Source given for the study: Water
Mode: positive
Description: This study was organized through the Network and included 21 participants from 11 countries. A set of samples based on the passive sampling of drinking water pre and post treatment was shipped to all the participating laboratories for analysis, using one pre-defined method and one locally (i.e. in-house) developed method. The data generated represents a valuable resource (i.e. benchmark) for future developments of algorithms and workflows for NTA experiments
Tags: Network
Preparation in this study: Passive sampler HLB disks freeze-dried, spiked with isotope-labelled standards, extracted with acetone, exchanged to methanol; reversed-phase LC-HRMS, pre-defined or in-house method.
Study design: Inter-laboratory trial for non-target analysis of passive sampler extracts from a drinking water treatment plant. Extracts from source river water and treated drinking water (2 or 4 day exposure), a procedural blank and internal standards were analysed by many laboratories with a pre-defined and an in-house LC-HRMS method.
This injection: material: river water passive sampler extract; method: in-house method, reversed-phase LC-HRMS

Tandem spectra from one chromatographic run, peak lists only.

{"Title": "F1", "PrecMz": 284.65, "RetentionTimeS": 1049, "productMz": [105.0679, 119.0823, 123.0770, 132.0616, 132.0648, 137.0560, 143.0820, 145.1009, 147.0760, 147.0795, 151.0353, 151.0387, 155.0821, 157.0974, 157.1009, 159.1151, 160.0586, 171.1168, 173.0967, 183.1119, 185.0948, 195.1110], "RelativeIntensity": [81, 96, 71, 86, 72, 73, 78, 87, 80, 93, 77, 69, 100, 98, 86, 69, 67, 67, 69, 71, 64, 66]}

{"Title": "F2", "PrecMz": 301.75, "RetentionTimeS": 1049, "productMz": [59.0472, 59.0515, 105.0679, 119.0854, 123.0802, 131.0857, 134.0583, 135.0794, 143.0837, 143.0871, 145.0992, 147.0777, 157.0974, 157.1009, 159.0815, 169.0990, 171.1168, 183.1119, 211.1062, 225.1246, 296.2021, 300.1974], "RelativeIntensity": [100, 69, 74, 62, 52, 49, 46, 45, 58, 60, 53, 69, 45, 49, 53, 51, 56, 49, 61, 60, 50, 48]}

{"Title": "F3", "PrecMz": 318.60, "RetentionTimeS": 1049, "productMz": [109.0640, 131.0841, 135.0778, 143.0837, 145.0975, 147.0795, 155.0856, 161.0922, 169.0971, 171.1149, 173.0911, 173.0948, 185.0929, 193.0984, 199.1102, 211.1123, 225.0951, 274.0927, 274.0973, 283.1779, 316.2238, 316.2313], "RelativeIntensity": [78, 61, 60, 62, 61, 67, 63, 96, 61, 63, 74, 76, 60, 64, 63, 64, 68, 66, 63, 100, 75, 70]}

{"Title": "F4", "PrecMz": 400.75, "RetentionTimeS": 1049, "productMz": [121.0637, 123.0770, 135.0778, 145.1009, 149.0954, 157.0956, 161.0940, 253.0818, 373.1711, 375.1725, 381.1569, 381.1678, 381.1843, 385.1690, 385.1801, 387.1747, 387.1802, 389.1828, 391.1795, 391.1906, 393.1645, 399.2003], "RelativeIntensity": [91, 77, 100, 78, 93, 73, 70, 84, 76, 80, 71, 76, 71, 78, 75, 72, 84, 79, 95, 71, 83, 78]}

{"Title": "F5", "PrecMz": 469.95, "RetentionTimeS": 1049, "productMz": [435.1790, 436.1725, 437.1934, 439.1917, 439.2094, 441.2094, 443.1667, 443.2022, 445.1490, 445.1787, 447.1685, 447.1774, 447.2041, 449.1865, 455.2230, 457.1721, 457.2111, 459.2035, 459.2095, 459.2155, 461.1882, 463.2527], "RelativeIntensity": [76, 68, 78, 73, 82, 100, 68, 83, 80, 71, 71, 75, 90, 74, 74, 80, 72, 74, 86, 70, 83, 73]}

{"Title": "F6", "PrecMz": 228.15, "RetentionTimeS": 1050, "productMz": [55.0533, 77.0372, 79.0525, 91.0524, 93.0675, 105.0694, 107.0835, 115.0526, 117.0672, 117.0702, 119.0839, 121.0637, 128.0574, 129.0651, 129.0683, 131.0841, 133.0977, 133.1010, 142.0762, 143.0837, 145.0992, 157.0974], "RelativeIntensity": [58, 42, 47, 81, 53, 100, 41, 46, 55, 48, 82, 46, 52, 53, 57, 67, 44, 48, 41, 55, 48, 41]}

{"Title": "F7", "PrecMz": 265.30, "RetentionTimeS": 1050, "productMz": [91.0511, 105.0679, 107.0835, 117.0687, 119.0839, 119.0869, 128.0606, 129.0699, 131.0841, 133.0994, 143.0837, 145.0958, 145.0992, 157.0974, 157.1044, 159.1133, 161.0940, 169.0990, 171.1168, 173.0930, 187.1115, 199.1102], "RelativeIntensity": [51, 100, 70, 59, 85, 73, 46, 48, 54, 54, 61, 50, 66, 66, 49, 53, 45, 59, 46, 61, 50, 46]}

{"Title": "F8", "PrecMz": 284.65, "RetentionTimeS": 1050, "productMz": [105.0679, 107.0835, 107.0864, 119.0839, 121.0622, 123.0786, 131.0841, 132.0632, 132.0664, 133.0994, 135.0794, 143.0820, 145.0992, 147.0777, 157.0992, 159.1151, 160.0551, 160.0621, 161.0940, 171.1168, 173.0930, 201.1240], "RelativeIntensity": [88, 76, 77, 90, 70, 83, 83, 100, 98, 73, 89, 84, 94, 66, 90, 69, 68, 71, 78, 78, 71, 67]}

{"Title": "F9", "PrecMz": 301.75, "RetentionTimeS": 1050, "productMz": [59.0461, 95.0827, 105.0665, 107.0850, 119.0808, 119.0854, 121.0622, 121.0993, 131.0825, 134.0567, 143.0820, 143.0871, 145.0975, 147.0777, 157.0939, 157.1027, 169.1008, 173.0948, 195.1169, 199.1082, 296.1973, 300.1974], "RelativeIntensity": [62, 60, 100, 80, 83, 69, 68, 62, 90, 86, 66, 62, 80, 71, 60, 66, 80, 67, 83, 66, 62, 62]}

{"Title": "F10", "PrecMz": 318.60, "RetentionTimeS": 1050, "productMz": [105.0665, 105.0708, 107.0806, 107.0850, 119.0823, 119.0854, 135.0778, 143.0871, 145.0975, 157.1027, 159.1151, 161.0940, 173.0930, 211.1103, 274.0903, 274.0950, 274.0996, 283.1779, 283.1850, 313.1755, 316.2213, 316.2288], "RelativeIntensity": [61, 52, 51, 51, 65, 74, 50, 54, 64, 65, 54, 53, 67, 53, 59, 70, 100, 95, 62, 53, 57, 60]}

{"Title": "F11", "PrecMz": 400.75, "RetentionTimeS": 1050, "productMz": [107.0850, 109.0611, 119.0839, 121.0622, 123.0770, 123.0802, 135.0778, 159.0779, 161.0940, 173.0967, 373.1576, 373.1684, 375.1698, 375.1780, 379.1860, 379.1915, 381.1843, 383.1383, 387.1388, 387.1775, 389.1579, 399.2115], "RelativeIntensity": [73, 70, 85, 85, 100, 71, 84, 72, 75, 72, 72, 77, 90, 79, 87, 77, 78, 72, 76, 79, 89, 84]}

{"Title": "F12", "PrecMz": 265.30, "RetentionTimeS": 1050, "productMz": [105.0679, 119.0808, 119.0854, 129.0683, 131.0841, 133.0994, 135.0811, 143.0820, 145.0992, 155.0803, 155.0838, 156.0925, 157.0974, 157.1009, 159.1169, 169.0971, 169.1026, 171.0782, 171.1131, 173.0930, 185.0948, 211.1103], "RelativeIntensity": [100, 62, 53, 56, 66, 53, 53, 72, 70, 49, 72, 49, 76, 64, 52, 63, 50, 48, 55, 57, 52, 48]}

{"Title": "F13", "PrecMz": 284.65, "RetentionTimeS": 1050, "productMz": [105.0694, 119.0839, 121.0637, 123.0786, 129.0683, 131.0825, 132.0600, 132.0632, 133.0994, 135.0778, 143.0837, 145.0975, 145.1043, 147.0777, 157.0956, 157.0992, 159.0761, 160.0568, 161.0940, 173.0948, 183.1138, 185.0948], "RelativeIntensity": [74, 100, 56, 54, 61, 57, 49, 65, 53, 71, 74, 59, 47, 50, 47, 71, 51, 58, 48, 58, 53, 48]}

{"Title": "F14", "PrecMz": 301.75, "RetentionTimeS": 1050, "productMz": [59.0483, 105.0651, 105.0694, 107.0835, 119.0823, 119.0854, 131.0825, 134.0583, 143.0854, 145.0975, 147.0794, 157.0974, 159.0761, 169.0953, 169.1008, 173.0948, 183.1156, 193.1003, 195.1150, 296.1973, 299.1645, 299.1693], "RelativeIntensity": [94, 58, 86, 61, 57, 71, 70, 100, 59, 73, 74, 57, 62, 72, 57, 71, 56, 61, 57, 65, 56, 59]}

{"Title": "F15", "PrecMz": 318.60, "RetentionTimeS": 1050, "productMz": [105.0679, 119.0823, 119.0854, 133.1010, 135.0778, 143.0854, 147.0777, 157.0992, 159.1151, 171.1168, 183.1118, 185.0910, 187.1134, 193.0984, 195.1110, 255.1385, 274.0950, 274.1020, 283.1779, 315.1562, 316.2188, 316.2288], "RelativeIntensity": [52, 55, 55, 55, 53, 54, 47, 69, 51, 49, 55, 49, 61, 47, 48, 49, 100, 86, 55, 52, 49, 57]}

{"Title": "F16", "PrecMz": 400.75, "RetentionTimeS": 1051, "productMz": [109.0640, 119.0808, 119.0839, 123.0786, 135.0778, 135.0811, 159.1133, 161.0957, 173.0930, 227.1069, 243.1116, 373.1521, 375.1834, 377.1602, 379.1860, 384.1695, 385.1635, 385.1690, 387.1388, 387.1471, 389.1551, 397.1637], "RelativeIntensity": [77, 76, 85, 100, 80, 86, 85, 85, 96, 80, 74, 84, 74, 76, 80, 99, 76, 82, 79, 74, 82, 82]}

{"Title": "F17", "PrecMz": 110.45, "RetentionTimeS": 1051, "productMz": [51.0226, 53.0377, 53.0398, 55.0533, 55.9328, 56.9411, 57.9327, 58.0642, 59.0720, 59.9307, 60.9863, 62.9278, 65.0367, 67.0538, 71.9286, 72.9358, 77.0372, 79.0538, 80.0480, 81.9368, 91.0524, 105.0679], "RelativeIntensity": [11, 6, 5, 9, 65, 15, 20, 100, 28, 6, 6, 14, 13, 6, 5, 29, 21, 11, 5, 57, 21, 7]}

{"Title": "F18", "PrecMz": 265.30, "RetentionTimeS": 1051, "productMz": [105.0679, 107.0835, 119.0823, 121.0637, 128.0590, 129.0698, 131.0841, 133.0977, 135.0811, 142.0762, 143.0820, 145.1009, 156.0907, 157.0992, 159.0814, 169.0990, 171.1131, 173.0966, 185.0929, 197.0927, 211.1082, 213.0894], "RelativeIntensity": [100, 54, 96, 52, 58, 62, 62, 56, 53, 57, 75, 99, 60, 84, 62, 70, 58, 66, 53, 60, 54, 52]}

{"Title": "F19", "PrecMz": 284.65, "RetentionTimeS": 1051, "productMz": [81.0686, 105.0679, 105.0708, 109.0626, 119.0854, 121.0622, 132.0600, 132.0632, 143.0804, 143.0854, 145.0975, 157.1009, 159.1151, 160.0550, 160.0604, 161.0975, 171.1168, 173.0948, 181.0980, 195.1169, 197.1321, 199.1082], "RelativeIntensity": [66, 68, 68, 59, 100, 84, 64, 82, 63, 78, 91, 75, 58, 65, 70, 69, 62, 63, 63, 69, 69, 62]}

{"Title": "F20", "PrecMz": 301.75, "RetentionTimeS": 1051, "productMz": [59.0483, 105.0665, 119.0839, 121.0622, 131.0873, 134.0583, 135.0762, 135.0794, 143.0837, 145.1009, 157.0974, 157.1009, 159.0797, 169.0990, 171.1168, 181.0999, 183.1138, 195.1169, 198.0162, 198.0221, 237.1292, 299.1669], "RelativeIntensity": [71, 59, 56, 44, 48, 100, 51, 45, 51, 43, 44, 40, 55, 49, 44, 42, 51, 43, 50, 42, 42, 54]}

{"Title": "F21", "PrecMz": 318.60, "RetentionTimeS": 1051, "productMz": [105.0665, 107.0850, 109.0640, 119.0823, 119.0854, 121.0637, 123.0802, 135.0778, 143.0837, 145.1009, 157.0992, 159.1133, 161.0922, 173.0948, 181.0999, 199.1082, 209.1282, 211.1082, 211.1123, 223.1091, 274.0927, 274.0996], "RelativeIntensity": [43, 44, 41, 53, 59, 45, 43, 45, 41, 71, 69, 49, 44, 48, 38, 47, 42, 45, 40, 41, 84, 100]}

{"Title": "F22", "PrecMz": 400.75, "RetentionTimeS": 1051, "productMz": [105.0651, 105.0694, 107.0835, 119.0839, 123.0755, 123.0786, 135.0794, 145.0975, 149.0919, 159.0797, 161.0957, 163.0743, 173.0911, 187.1096, 189.0889, 199.1102, 213.1263, 355.1531, 379.1477, 389.1884, 391.1850, 399.1779], "RelativeIntensity": [78, 85, 82, 73, 77, 83, 89, 100, 71, 79, 70, 100, 91, 85, 72, 79, 74, 78, 71, 81, 71, 76]}

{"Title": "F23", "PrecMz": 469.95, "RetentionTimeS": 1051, "productMz": [123.0770, 435.2025, 437.1640, 437.1846, 437.2051, 440.1956, 443.1992, 443.2081, 445.2053, 447.2011, 449.1657, 449.1895, 449.2222, 451.1972, 453.2213, 455.1721, 455.2140, 459.2035, 463.1802, 465.2007, 465.2249, 467.2043], "RelativeIntensity": [73, 100, 72, 84, 69, 72, 71, 71, 68, 74, 77, 73, 66, 68, 66, 74, 84, 66, 67, 73, 67, 77]}

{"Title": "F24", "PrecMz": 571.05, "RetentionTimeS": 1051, "productMz": [236.1466, 236.1509, 512.2504, 515.2065, 515.2128, 515.2447, 517.2159, 519.2198, 523.1909, 523.2134, 525.2224, 529.2421, 529.2776, 531.2206, 531.2400, 546.3372, 546.3438, 546.3569, 546.3667, 547.3680, 551.2177, 555.1967], "RelativeIntensity": [100, 85, 26, 25, 28, 25, 25, 24, 26, 25, 26, 34, 24, 26, 27, 36, 34, 73, 66, 32, 25, 24]}

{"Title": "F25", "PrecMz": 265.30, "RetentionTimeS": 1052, "productMz": [105.0665, 117.0687, 119.0839, 128.0575, 129.0683, 131.0825, 131.0873, 133.1010, 135.0795, 143.0821, 143.0854, 145.0992, 147.0761, 155.0821, 157.0957, 157.0992, 157.1027, 159.0762, 169.0972, 171.1150, 173.0948, 199.1102], "RelativeIntensity": [100, 56, 92, 58, 71, 79, 76, 56, 62, 90, 87, 93, 60, 60, 57, 82, 75, 70, 69, 65, 74, 56]}

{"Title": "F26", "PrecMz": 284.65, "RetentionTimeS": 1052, "productMz": [105.0665, 107.0806, 117.0672, 119.0824, 121.0622, 129.0667, 131.0825, 132.0632, 132.0681, 135.0795, 143.0821, 143.0854, 145.0992, 155.0821, 157.0957, 157.0992, 160.0586, 161.0940, 171.1131, 173.0930, 276.0929, 276.0999], "RelativeIntensity": [76, 62, 61, 83, 62, 58, 79, 100, 70, 73, 63, 70, 89, 58, 70, 75, 87, 65, 62, 89, 62, 66]}

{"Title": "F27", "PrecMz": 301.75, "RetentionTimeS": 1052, "productMz": [59.0472, 59.0493, 81.0699, 105.0680, 119.0824, 129.0667, 131.0841, 133.1010, 134.0583, 135.0811, 145.0992, 147.0778, 155.0821, 157.1027, 159.0797, 159.1151, 169.0990, 183.1176, 195.1150, 197.1282, 209.1302, 276.0999], "RelativeIntensity": [99, 82, 57, 100, 69, 56, 60, 64, 90, 73, 73, 58, 61, 78, 58, 76, 56, 65, 57, 59, 61, 67]}

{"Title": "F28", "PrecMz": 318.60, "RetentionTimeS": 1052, "productMz": [105.0680, 107.0835, 119.0854, 129.0699, 133.0994, 135.0811, 145.0975, 145.1009, 151.0750, 157.1009, 159.0779, 161.0922, 169.1026, 173.0948, 183.1138, 197.0967, 199.1082, 213.1243, 223.1091, 251.1047, 274.0974, 316.1290], "RelativeIntensity": [82, 52, 60, 56, 53, 56, 58, 49, 53, 74, 56, 57, 63, 56, 65, 50, 79, 55, 52, 49, 100, 56]}

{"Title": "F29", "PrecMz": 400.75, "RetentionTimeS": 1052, "productMz": [109.0611, 109.0655, 119.0824, 121.0622, 123.0786, 135.0762, 135.0827, 145.0975, 147.0795, 161.0922, 173.0948, 183.1157, 187.1096, 375.1590, 375.1780, 385.1581, 385.1884, 387.1444, 387.1830, 388.2058, 391.1434, 393.1785], "RelativeIntensity": [72, 71, 82, 100, 75, 85, 74, 81, 73, 80, 84, 85, 83, 75, 86, 74, 75, 73, 93, 72, 74, 71]}

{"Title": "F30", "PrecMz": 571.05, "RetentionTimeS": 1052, "productMz": [236.1445, 236.1509, 515.1588, 517.2001, 517.2352, 517.2416, 517.2480, 519.1815, 521.2276, 529.2293, 529.2390, 531.2239, 543.1982, 543.2211, 546.3603, 546.3701, 549.2057, 553.2270, 559.2265, 559.2763, 560.2064, 561.2402], "RelativeIntensity": [100, 91, 30, 29, 29, 29, 28, 28, 34, 32, 31, 32, 35, 30, 61, 56, 31, 28, 29, 28, 29, 29]}

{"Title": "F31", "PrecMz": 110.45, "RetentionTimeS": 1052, "productMz": [51.0226, 53.0377, 53.0398, 55.0523, 55.9339, 56.9411, 57.9338, 58.0642, 59.0720, 59.9297, 62.9278, 65.0367, 67.0526, 71.9297, 72.9358, 77.0372, 79.0526, 80.0468, 81.0674, 81.9368, 91.0524, 105.0694], "RelativeIntensity": [9, 8, 6, 10, 85, 17, 25, 100, 28, 9, 15, 16, 7, 6, 39, 28, 13, 7, 7, 81, 24, 8]}

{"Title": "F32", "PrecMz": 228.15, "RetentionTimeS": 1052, "productMz": [55.0533, 79.0526, 81.0686, 91.0524, 93.0689, 105.0680, 107.0821, 107.0850, 115.0526, 117.0672, 119.0854, 121.0638, 123.0786, 128.0591, 129.0683, 131.0841, 133.1010, 141.0673, 142.0746, 143.0837, 145.1009, 155.0856], "RelativeIntensity": [45, 55, 41, 77, 67, 100, 43, 48, 48, 56, 74, 45, 54, 68, 66, 61, 48, 41, 45, 56, 50, 40]}

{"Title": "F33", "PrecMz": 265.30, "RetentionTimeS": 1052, "productMz": [91.0524, 105.0680, 107.0850, 119.0839, 121.0638, 129.0683, 131.0841, 133.0994, 141.0690, 143.0837, 145.0992, 147.0795, 155.0856, 157.1009, 159.0779, 161.0958, 169.0972, 171.1150, 173.0930, 183.1157, 187.1116, 213.1243], "RelativeIntensity": [59, 92, 64, 91, 62, 69, 66, 55, 57, 79, 100, 56, 66, 76, 54, 63, 69, 57, 61, 57, 78, 68]}

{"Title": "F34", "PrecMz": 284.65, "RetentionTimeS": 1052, "productMz": [81.0674, 105.0680, 107.0835, 119.0824, 119.0854, 121.0653, 123.0786, 131.0825, 131.0857, 132.0632, 135.0762, 143.0804, 145.0975, 145.1026, 157.0992, 159.0815, 159.1116, 160.0569, 169.0990, 171.1150, 276.0976, 276.1022], "RelativeIntensity": [63, 95, 65, 75, 55, 53, 56, 59, 58, 94, 54, 73, 68, 59, 57, 61, 56, 70, 54, 61, 100, 99]}

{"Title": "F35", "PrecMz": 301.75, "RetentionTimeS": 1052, "productMz": [59.0472, 105.0680, 107.0487, 107.0835, 119.0808, 119.0854, 121.0638, 123.0786, 131.0809, 133.0978, 134.0583, 145.0992, 157.0974, 157.1009, 159.0815, 159.1151, 171.1150, 173.0948, 187.1096, 251.1381, 276.0976, 276.1022], "RelativeIntensity": [69, 48, 47, 49, 54, 51, 53, 44, 46, 51, 47, 57, 51, 47, 52, 45, 50, 47, 51, 44, 100, 94]}

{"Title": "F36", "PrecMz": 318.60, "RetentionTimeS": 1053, "productMz": [93.0702, 105.0651, 105.0680, 109.0611, 119.0854, 123.0786, 131.0825, 135.0795, 143.0837, 155.0839, 157.0957, 157.0992, 161.0958, 181.0999, 183.1157, 193.1004, 197.0947, 197.1322, 225.1268, 274.0904, 274.0974, 297.1476], "RelativeIntensity": [54, 52, 64, 52, 65, 71, 62, 55, 68, 57, 94, 100, 60, 54, 56, 63, 59, 54, 51, 52, 78, 55]}

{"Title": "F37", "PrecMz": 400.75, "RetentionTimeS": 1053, "productMz": [107.0821, 109.0626, 109.0655, 119.0870, 121.0622, 123.0771, 131.0809, 133.0962, 135.0778, 137.0577, 145.1009, 147.0795, 159.1133, 161.0958, 213.1284, 237.1249, 375.1508, 375.1835, 387.1637, 391.1601, 391.1823, 399.1836], "RelativeIntensity": [89, 80, 87, 83, 90, 86, 78, 78, 81, 75, 75, 79, 77, 100, 95, 75, 76, 91, 74, 87, 74, 90]}

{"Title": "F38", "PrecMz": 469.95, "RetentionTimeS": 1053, "productMz": [435.1674, 436.1872, 441.1800, 441.2007, 443.1904, 445.1936, 445.2084, 453.1915, 454.0766, 454.0855, 455.1781, 456.0771, 456.0921, 458.0761, 461.1913, 463.2286, 463.2618, 463.2739, 463.2830, 463.2921, 467.1862, 467.2226], "RelativeIntensity": [84, 74, 76, 72, 81, 97, 73, 76, 68, 78, 68, 100, 85, 73, 72, 69, 82, 69, 97, 79, 71, 69]}

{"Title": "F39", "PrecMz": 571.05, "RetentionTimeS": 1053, "productMz": [236.1466, 236.1553, 513.1660, 514.1937, 514.2319, 517.1969, 517.2129, 519.1815, 521.2853, 523.2456, 525.2031, 526.2075, 535.2048, 535.2275, 537.2171, 539.1941, 543.2080, 546.3570, 546.3701, 550.1998, 557.2264, 563.2309], "RelativeIntensity": [73, 48, 42, 40, 51, 53, 42, 48, 39, 49, 43, 43, 51, 41, 46, 41, 45, 54, 100, 40, 45, 44]}

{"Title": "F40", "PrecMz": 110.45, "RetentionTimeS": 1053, "productMz": [51.0216, 53.0377, 55.0533, 55.9339, 56.9411, 57.9338, 58.0642, 59.0709, 59.9296, 62.9278, 65.0367, 65.0389, 67.0526, 70.0631, 71.9285, 72.9358, 77.0372, 79.0513, 79.0538, 81.9368, 91.0524, 105.0679], "RelativeIntensity": [12, 8, 9, 88, 15, 21, 100, 28, 9, 17, 13, 15, 7, 7, 7, 35, 31, 9, 11, 70, 25, 10]}

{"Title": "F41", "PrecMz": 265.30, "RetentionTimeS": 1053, "productMz": [105.0665, 105.0708, 107.0835, 117.0686, 119.0823, 119.0854, 119.0884, 129.0682, 131.0809, 131.0841, 133.0977, 141.0656, 143.0820, 143.0854, 145.0992, 155.0838, 157.0991, 159.0796, 171.1149, 173.0966, 183.1137, 199.1101], "RelativeIntensity": [95, 95, 66, 82, 85, 96, 61, 95, 61, 76, 65, 64, 100, 81, 96, 78, 93, 76, 61, 70, 68, 65]}

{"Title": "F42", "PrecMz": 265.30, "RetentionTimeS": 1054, "productMz": [91.0537, 93.0688, 105.0694, 119.0808, 119.0838, 119.0869, 121.0622, 129.0682, 131.0841, 141.0706, 143.0820, 143.0854, 145.1009, 155.0820, 157.0974, 159.0779, 161.0939, 171.1131, 171.1167, 173.0948, 185.0929, 187.1115], "RelativeIntensity": [62, 61, 100, 63, 91, 90, 61, 64, 80, 67, 89, 95, 91, 60, 90, 74, 64, 70, 81, 71, 67, 66]}

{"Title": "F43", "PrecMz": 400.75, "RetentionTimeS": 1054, "productMz": [105.0679, 109.0640, 119.0823, 119.0854, 123.0770, 135.0761, 161.0922, 175.1083, 253.0795, 373.1656, 377.1547, 379.1695, 381.1623, 382.1743, 383.1437, 383.1657, 387.1718, 389.1744, 391.1794, 397.1552, 398.1631, 399.1946], "RelativeIntensity": [72, 80, 88, 80, 75, 79, 80, 76, 77, 84, 80, 76, 73, 73, 72, 75, 100, 83, 93, 78, 80, 77]}

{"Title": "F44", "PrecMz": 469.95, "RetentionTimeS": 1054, "productMz": [437.2021, 440.1719, 441.1385, 453.1823, 453.2182, 454.0764, 454.0824, 454.0913, 456.0800, 457.0849, 458.0819, 458.0909, 458.1000, 461.1730, 461.2062, 463.2435, 463.2556, 463.2707, 463.2798, 463.2858, 467.1587, 467.2012], "RelativeIntensity": [27, 27, 26, 27, 26, 49, 69, 66, 100, 26, 52, 36, 26, 27, 26, 27, 32, 30, 43, 47, 27, 29]}

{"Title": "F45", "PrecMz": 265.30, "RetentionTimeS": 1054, "productMz": [91.0524, 105.0665, 105.0694, 119.0823, 128.0590, 129.0667, 129.0699, 131.0809, 131.0841, 133.0994, 143.0837, 145.0992, 157.0974, 157.1009, 159.0779, 169.0971, 169.1008, 171.1113, 171.1149, 173.0930, 185.0929, 199.1122], "RelativeIntensity": [65, 100, 94, 96, 82, 87, 67, 63, 60, 58, 80, 69, 84, 80, 62, 57, 67, 65, 66, 61, 60, 61]}

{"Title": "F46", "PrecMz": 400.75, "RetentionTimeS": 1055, "productMz": [109.0611, 109.0655, 119.0823, 123.0786, 135.0762, 161.0940, 173.0967, 187.1077, 253.0774, 253.0818, 375.1862, 377.1412, 379.1423, 385.1635, 389.1967, 391.1878, 391.1961, 395.1825, 398.1491, 398.1548, 399.1526, 399.1611], "RelativeIntensity": [34, 31, 43, 33, 45, 43, 43, 33, 99, 100, 34, 32, 32, 43, 31, 32, 32, 32, 61, 62, 36, 37]}

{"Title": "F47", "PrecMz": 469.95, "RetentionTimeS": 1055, "productMz": [443.2081, 447.1833, 447.2011, 454.0885, 454.1004, 456.0771, 456.0831, 457.0850, 457.0910, 457.1901, 457.2201, 458.0700, 458.0760, 458.0851, 458.0941, 459.0952, 463.2316, 463.2437, 463.2557, 463.2648, 463.2799, 463.2920], "RelativeIntensity": [23, 26, 28, 67, 40, 100, 85, 27, 24, 24, 22, 32, 45, 60, 26, 24, 33, 36, 34, 27, 49, 28]}

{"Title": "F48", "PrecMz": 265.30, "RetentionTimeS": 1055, "productMz": [91.0537, 105.0679, 107.0821, 119.0808, 121.0622, 129.0667, 131.0825, 131.0873, 133.0977, 133.1010, 135.0811, 143.0820, 145.0975, 147.0811, 155.0821, 157.0992, 157.1027, 159.0761, 161.0922, 169.0990, 171.1149, 173.0967], "RelativeIntensity": [51, 98, 48, 84, 67, 55, 66, 57, 49, 61, 54, 100, 74, 63, 49, 80, 63, 51, 49, 63, 63, 60]}

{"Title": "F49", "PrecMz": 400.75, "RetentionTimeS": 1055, "productMz": [109.0626, 121.0637, 135.0794, 145.0975, 161.0940, 173.0911, 221.1047, 221.1089, 253.0796, 254.0767, 254.0812, 279.0915, 279.0962, 373.1603, 377.1657, 391.1739, 391.2072, 398.1519, 399.1442, 399.1526, 399.1639, 399.1779], "RelativeIntensity": [17, 12, 11, 10, 10, 12, 14, 14, 100, 15, 16, 15, 16, 11, 11, 10, 11, 67, 14, 18, 16, 12]}

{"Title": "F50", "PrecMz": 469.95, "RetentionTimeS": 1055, "productMz": [141.0890, 437.1758, 437.1992, 439.1771, 445.1816, 445.1935, 451.2091, 454.0795, 454.0855, 456.0831, 456.0921, 456.1011, 458.0730, 458.0790, 458.0881, 461.2093, 463.2376, 463.2467, 463.2618, 463.2739, 463.2799, 463.2950], "RelativeIntensity": [39, 38, 33, 34, 38, 35, 39, 85, 77, 100, 89, 34, 51, 60, 48, 33, 33, 46, 59, 67, 85, 57]}

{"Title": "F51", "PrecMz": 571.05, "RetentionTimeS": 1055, "productMz": [236.1509, 302.1953, 513.2040, 513.2518, 515.1906, 515.2065, 517.2479, 521.1987, 526.2106, 527.2029, 529.1937, 533.2092, 535.1950, 541.2040, 546.2650, 546.2749, 546.2847, 546.3044, 547.2334, 549.2485, 557.1998, 561.2501], "RelativeIntensity": [43, 43, 53, 54, 48, 46, 43, 50, 53, 45, 44, 44, 44, 45, 43, 43, 100, 49, 45, 54, 44, 52]}

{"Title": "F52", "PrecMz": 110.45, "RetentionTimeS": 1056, "productMz": [51.0216, 53.0387, 55.0533, 55.9328, 56.9400, 57.9338, 58.0642, 59.0720, 59.9286, 62.9278, 62.9624, 65.0378, 67.0526, 72.9358, 77.0372, 79.0525, 80.9713, 80.9739, 81.9368, 91.0510, 91.0537, 98.9824], "RelativeIntensity": [13, 8, 7, 87, 19, 25, 100, 29, 10, 17, 12, 10, 8, 35, 23, 9, 27, 22, 81, 18, 20, 8]}

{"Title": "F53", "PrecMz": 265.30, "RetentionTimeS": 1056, "productMz": [105.0665, 105.0694, 119.0823, 121.0637, 129.0650, 129.0682, 131.0841, 133.0977, 142.0729, 143.0803, 143.0837, 145.0958, 145.0992, 145.1026, 155.0821, 157.0991, 157.1027, 159.1133, 169.0990, 171.1131, 173.0929, 199.1102], "RelativeIntensity": [64, 100, 72, 54, 52, 59, 69, 54, 51, 60, 61, 50, 50, 63, 59, 73, 69, 53, 68, 62, 52, 55]}

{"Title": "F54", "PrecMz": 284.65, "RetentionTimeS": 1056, "productMz": [105.0665, 105.0694, 119.0823, 129.0635, 131.0841, 132.0648, 133.0977, 135.0794, 141.0690, 143.0803, 145.0992, 147.0811, 157.0991, 160.0568, 160.0604, 161.0922, 169.0990, 171.1131, 183.1137, 187.1096, 199.1082, 276.1021], "RelativeIntensity": [74, 64, 49, 35, 46, 45, 35, 36, 38, 37, 53, 38, 42, 49, 43, 37, 36, 43, 40, 45, 36, 100]}

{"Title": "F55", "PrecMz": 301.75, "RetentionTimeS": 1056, "productMz": [59.0472, 105.0679, 107.0835, 119.0839, 121.0637, 123.0770, 131.0825, 131.0857, 133.0977, 135.0794, 145.0975, 147.0760, 147.0794, 155.0821, 157.0956, 161.0904, 183.1156, 185.0910, 195.1110, 276.1021, 277.1085, 299.1669], "RelativeIntensity": [62, 55, 35, 49, 41, 34, 39, 38, 38, 37, 55, 36, 47, 40, 49, 40, 37, 38, 44, 100, 38, 58]}

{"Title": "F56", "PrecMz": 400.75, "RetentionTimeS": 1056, "productMz": [135.0762, 135.0811, 137.0577, 172.0896, 172.0933, 173.0966, 221.0984, 221.1068, 253.0773, 254.0767, 255.0690, 279.0938, 373.1684, 385.1552, 397.1833, 398.1519, 399.1358, 399.1526, 399.1582, 399.1638, 399.1722, 399.1806], "RelativeIntensity": [5, 5, 5, 5, 7, 5, 8, 14, 100, 15, 5, 17, 6, 6, 5, 65, 7, 13, 11, 11, 8, 5]}

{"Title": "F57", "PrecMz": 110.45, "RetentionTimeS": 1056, "productMz": [51.0216, 53.0377, 55.0523, 55.9339, 56.9411, 57.9338, 58.0642, 59.0720, 59.9297, 62.9278, 62.9612, 65.0367, 67.0526, 72.9358, 77.0372, 79.0513, 80.0480, 80.9726, 81.9368, 91.0524, 98.9824, 105.0679], "RelativeIntensity": [16, 6, 11, 100, 18, 28, 95, 41, 11, 15, 22, 13, 8, 33, 32, 11, 10, 73, 92, 28, 16, 8]}

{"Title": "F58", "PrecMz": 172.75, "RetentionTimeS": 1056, "productMz": [55.0523, 55.0554, 67.0538, 71.0111, 77.0372, 79.0538, 80.9726, 91.0524, 93.0675, 98.9824, 105.0679, 107.0458, 107.0821, 115.0511, 117.0671, 119.0839, 127.0158, 128.0590, 129.0682, 135.0403, 141.0673, 141.0706], "RelativeIntensity": [3, 2, 3, 2, 6, 5, 14, 11, 3, 100, 9, 3, 3, 7, 4, 4, 3, 5, 5, 2, 3, 2]}

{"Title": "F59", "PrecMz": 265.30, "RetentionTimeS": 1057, "productMz": [91.0524, 105.0679, 115.0511, 119.0823, 121.0606, 121.0653, 129.0682, 131.0857, 133.0977, 143.0820, 145.0975, 157.0991, 159.0797, 159.1169, 165.0668, 169.1008, 171.1094, 171.1131, 173.0929, 185.0948, 187.1057, 187.1153], "RelativeIntensity": [68, 100, 56, 74, 55, 57, 58, 62, 53, 84, 81, 93, 53, 70, 54, 57, 55, 62, 63, 53, 53, 55]}

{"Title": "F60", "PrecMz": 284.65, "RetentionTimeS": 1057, "productMz": [91.0524, 105.0694, 119.0839, 129.0682, 131.0825, 132.0632, 133.0977, 133.1010, 143.0820, 145.0975, 145.1009, 147.0794, 155.0838, 159.0761, 160.0568, 160.0604, 161.0940, 167.0840, 171.1149, 173.0948, 276.0998, 276.1045], "RelativeIntensity": [55, 92, 85, 52, 64, 86, 59, 53, 64, 56, 69, 53, 56, 57, 80, 55, 64, 67, 91, 59, 100, 100]}

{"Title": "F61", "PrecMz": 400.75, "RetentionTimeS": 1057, "productMz": [119.0823, 135.0778, 149.0919, 157.0974, 161.0922, 172.0951, 210.0346, 210.0387, 221.1047, 221.1088, 222.1078, 253.0796, 254.0811, 255.0757, 279.0938, 280.0962, 387.1443, 387.1664, 398.1519, 399.1498, 399.1554, 399.1694], "RelativeIntensity": [3, 3, 3, 3, 3, 6, 5, 4, 13, 11, 3, 100, 14, 4, 15, 3, 3, 3, 65, 12, 14, 5]}

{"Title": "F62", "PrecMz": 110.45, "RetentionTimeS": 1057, "productMz": [51.0216, 55.0523, 55.9339, 56.9411, 57.9327, 58.0642, 59.0720, 59.9297, 62.9279, 62.9568, 62.9613, 65.0367, 67.0538, 71.9274, 72.9358, 77.0372, 79.0526, 80.0480, 80.9726, 81.9356, 91.0538, 98.9824], "RelativeIntensity": [10, 9, 68, 16, 21, 83, 31, 6, 7, 9, 34, 15, 6, 7, 30, 31, 10, 6, 100, 69, 18, 22]}

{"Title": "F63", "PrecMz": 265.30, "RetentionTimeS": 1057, "productMz": [91.0538, 105.0680, 107.0836, 109.0626, 117.0703, 119.0809, 119.0839, 129.0667, 131.0842, 135.0779, 143.0855, 145.0993, 155.0839, 157.0992, 157.1028, 159.0797, 159.1134, 169.0990, 171.1150, 173.0912, 173.0949, 248.1061], "RelativeIntensity": [58, 74, 70, 51, 70, 64, 100, 70, 62, 50, 78, 78, 74, 84, 92, 70, 53, 67, 56, 61, 76, 56]}
